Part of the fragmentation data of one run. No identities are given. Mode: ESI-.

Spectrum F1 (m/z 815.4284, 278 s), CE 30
559.194   0.27
709.813   0.08
815.434   1.00

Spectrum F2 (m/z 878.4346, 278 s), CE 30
61.989   0.07
818.471   1.00

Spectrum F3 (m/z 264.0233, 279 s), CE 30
58.996   0.41
59.013   0.20
122.061   0.37
138.060   0.62
156.965   1.00
200.003   0.19

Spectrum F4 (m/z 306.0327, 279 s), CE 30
46.996   0.72
59.013   0.11
61.990   0.07
100.038   0.09
148.042   1.00
156.988   0.18
212.951   0.21

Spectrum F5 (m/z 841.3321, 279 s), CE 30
705.312   0.42
705.329   0.86
748.342   0.31
760.334   0.12
778.322   0.19
778.347   1.00
841.341   0.13

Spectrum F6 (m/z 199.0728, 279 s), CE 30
116.933   1.00

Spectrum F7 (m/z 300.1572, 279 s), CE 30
59.015   1.00
61.989   0.38
218.011   0.96

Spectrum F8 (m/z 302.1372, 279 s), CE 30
59.012   0.23
74.028   0.04
159.017   0.45
172.112   1.00
201.023   0.29

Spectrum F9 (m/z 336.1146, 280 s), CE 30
170.090   1.00

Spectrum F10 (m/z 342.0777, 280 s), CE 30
122.076   0.13
124.010   0.26
154.016   0.58
200.058   1.00

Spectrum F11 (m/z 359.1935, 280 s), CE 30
59.015   0.14
88.041   0.03
156.978   0.04
173.013   0.16
201.022   0.21
217.004   1.00
315.169   0.03

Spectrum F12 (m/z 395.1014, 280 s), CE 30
59.014   0.03
176.968   0.17
274.938   1.00
316.950   0.37
334.961   0.30

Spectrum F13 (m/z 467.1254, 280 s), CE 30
113.024   0.08
122.070   0.03
141.017   0.53
166.058   0.13
200.053   1.00
214.064   0.11
342.073   0.29

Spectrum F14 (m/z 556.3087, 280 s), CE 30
556.285   0.91
556.318   1.00

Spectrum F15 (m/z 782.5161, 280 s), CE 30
154.018   0.05
782.527   1.00

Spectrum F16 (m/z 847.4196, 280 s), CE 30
559.184   0.18
577.194   0.03
577.205   0.04
787.395   1.00
787.422   0.26
787.460   0.03

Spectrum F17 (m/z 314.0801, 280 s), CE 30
172.104   1.00

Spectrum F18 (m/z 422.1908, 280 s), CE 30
88.039   0.09
159.074   0.25
315.172   1.00
329.184   0.36
359.195   0.79

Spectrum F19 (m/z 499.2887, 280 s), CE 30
115.086   0.03
200.142   0.05
499.286   1.00

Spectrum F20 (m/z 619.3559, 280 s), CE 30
190.066   0.07
435.240   0.21
619.354   1.00

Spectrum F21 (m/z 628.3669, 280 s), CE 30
584.315   0.05
628.360   1.00

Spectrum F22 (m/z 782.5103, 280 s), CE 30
782.484   0.88
782.521   1.00
782.547   0.24

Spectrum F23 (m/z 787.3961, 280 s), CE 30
397.147   0.06
415.147   0.06
559.153   0.08
559.194   0.42
577.201   0.24
625.345   0.17
632.346   0.04
787.400   1.00

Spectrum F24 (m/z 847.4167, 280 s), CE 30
397.140   0.02
559.183   0.13
559.211   0.05
577.182   0.02
787.402   1.00

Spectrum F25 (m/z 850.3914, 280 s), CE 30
61.987   0.25
787.399   0.11
788.440   0.43
850.401   1.00

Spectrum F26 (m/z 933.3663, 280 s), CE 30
154.012   0.07
933.376   1.00

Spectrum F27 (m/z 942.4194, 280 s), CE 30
154.019   1.00

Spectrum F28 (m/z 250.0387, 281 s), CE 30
94.032   0.45
121.003   0.20
205.120   1.00

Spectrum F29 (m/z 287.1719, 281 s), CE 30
41.015   0.34
59.018   0.52
112.084   0.85
131.086   1.00

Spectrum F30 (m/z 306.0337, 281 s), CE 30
46.999   0.56
100.042   0.08
148.041   1.00

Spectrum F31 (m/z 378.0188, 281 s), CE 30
154.025   0.44
154.041   0.06
218.991   0.07
236.002   1.00

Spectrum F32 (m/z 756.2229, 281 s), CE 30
154.020   1.00

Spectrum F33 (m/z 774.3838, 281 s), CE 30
154.016   0.84
774.374   1.00

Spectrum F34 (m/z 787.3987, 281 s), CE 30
323.086   0.05
415.149   0.19
559.176   0.43
559.189   1.00
577.183   0.06
577.210   0.24
787.390   0.67

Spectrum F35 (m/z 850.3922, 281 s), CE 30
61.991   0.04
561.190   0.44
724.773   0.25
725.681   0.37
726.636   0.25
727.754   0.56
728.237   0.25
728.459   0.37
728.728   0.37
729.196   0.25
729.340   0.50
730.316   1.00
730.773   0.25
730.809   0.38
731.295   0.19
731.783   0.38
732.262   0.75
732.743   0.25
733.231   0.13
733.573   0.13
734.052   0.75
734.427   0.25
790.398   0.39
850.404   0.67

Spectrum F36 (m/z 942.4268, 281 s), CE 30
154.019   1.00
942.433   0.38

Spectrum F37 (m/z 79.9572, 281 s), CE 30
79.957   1.00

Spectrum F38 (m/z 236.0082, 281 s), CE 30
61.988   0.57
79.954   0.10
94.980   0.71
152.002   0.10
154.015   1.00

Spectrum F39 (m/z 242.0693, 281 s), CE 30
61.989   1.00

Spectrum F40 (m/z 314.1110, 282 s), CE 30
59.014   0.53
141.019   0.48
154.017   0.30
185.034   0.11
240.078   1.00
295.972   0.28

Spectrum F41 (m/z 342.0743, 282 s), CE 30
99.008   0.11
154.017   1.00
154.047   0.18
200.046   0.43
282.046   0.24

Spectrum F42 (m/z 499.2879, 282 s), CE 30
88.044   0.03
115.085   0.01
126.022   0.01
127.051   0.02
144.080   0.03
154.019   0.01
186.126   0.10
199.070   0.05
238.194   0.01
282.182   0.09
499.288   1.00

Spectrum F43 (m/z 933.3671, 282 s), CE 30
154.017   1.00

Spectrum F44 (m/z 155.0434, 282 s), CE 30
59.015   1.00
63.963   0.02
76.971   0.07
79.958   0.24
80.959   0.15
136.933   0.05

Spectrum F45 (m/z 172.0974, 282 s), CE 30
71.015   1.00

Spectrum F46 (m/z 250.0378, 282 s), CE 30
59.011   0.53
71.016   0.22
79.952   0.31
79.960   1.00
94.028   1.00
94.035   0.83
120.997   0.95
136.994   0.60
154.015   0.64

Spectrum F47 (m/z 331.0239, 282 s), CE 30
79.954   0.03
98.058   0.02
111.058   0.03
126.022   0.04
154.019   1.00
248.971   0.03

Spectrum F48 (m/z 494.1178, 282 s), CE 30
154.017   1.00

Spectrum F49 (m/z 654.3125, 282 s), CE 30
154.019   1.00
499.293   0.30

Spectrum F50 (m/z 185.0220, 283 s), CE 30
78.961   1.00

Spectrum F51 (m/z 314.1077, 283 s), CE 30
59.015   0.33
172.093   0.99
226.053   0.81
240.057   0.17
240.071   1.00

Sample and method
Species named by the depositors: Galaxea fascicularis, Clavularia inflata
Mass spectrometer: ABI Sciex 6600 TripleTOF
Preparation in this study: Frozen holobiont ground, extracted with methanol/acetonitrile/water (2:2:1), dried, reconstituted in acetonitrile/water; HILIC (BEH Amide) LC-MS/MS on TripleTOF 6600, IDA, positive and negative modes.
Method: HILIC, negative mode
Material: whole coral holobiont
Treatment: control (27 °C)
Time: 72 h
This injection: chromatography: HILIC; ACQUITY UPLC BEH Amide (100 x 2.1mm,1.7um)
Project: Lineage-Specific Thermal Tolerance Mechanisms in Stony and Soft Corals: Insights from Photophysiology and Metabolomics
